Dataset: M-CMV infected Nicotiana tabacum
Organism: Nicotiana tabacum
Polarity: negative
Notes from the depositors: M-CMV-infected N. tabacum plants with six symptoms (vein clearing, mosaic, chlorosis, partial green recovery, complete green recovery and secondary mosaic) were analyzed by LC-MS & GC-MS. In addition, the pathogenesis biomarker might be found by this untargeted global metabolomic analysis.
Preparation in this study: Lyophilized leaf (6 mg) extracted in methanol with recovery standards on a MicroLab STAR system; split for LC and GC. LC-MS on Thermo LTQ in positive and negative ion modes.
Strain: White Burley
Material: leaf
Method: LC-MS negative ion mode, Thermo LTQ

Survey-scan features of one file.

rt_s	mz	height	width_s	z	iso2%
163	460.4	8.0e2	3	-	-
163	883.3	5.7e2	3	-	-
164	495.2	2.7e3	2	1	-
164	937.2	1.3e3	3	1	-
164	506.4	6.2e2	4	-	-
164	383.0	1.0e3	3	-	-
164	666.3	7.6e2	6	-	-
164	526.3	6.7e2	5	-	-
164	317.3	5.9e2	8	-	-
165	175.1	4.4e3	2	1	-
165	341.1	2.1e3	2	-	-
165	417.3	1.4e3	3	-	-
165	389.2	1.3e3	2	-	-
165	855.5	1.2e3	2	1	22
165	382.2	1.2e3	2	-	-
165	418.3	9.6e2	3	-	-
165	837.4	9.5e2	2	1	-
165	364.4	8.6e2	2	-	-
165	355.1	7.5e2	3	-	-
165	367.2	4.8e3	4	1	-
165	489.2	1.2e3	2	-	-
165	427.3	1.0e3	2	-	-
165	243.1	9.5e2	5	-	-
165	535.3	7.0e2	3	-	-
166	471.2	2.0e3	2	-	-
166	772.2	1.1e3	3	1	-
166	335.2	1.0e3	2	1	-
166	486.2	7.2e2	4	-	-
166	543.3	6.2e2	4	-	-
166	347.1	3.3e3	2	1	-
166	258.9	1.0e3	22	-	-
166	491.2	6.4e2	5	-	-
166	406.3	6.2e2	6	-	-
167	303.2	3.9e3	3	1	-
167	533.2	2.1e3	3	1	-
167	236.2	1.8e3	5	-	-
167	683.1	1.6e3	3	-	-
167	521.2	1.4e3	5	1	23
167	684.1	1.3e3	3	-	-
167	405.2	1.3e3	4	-	-
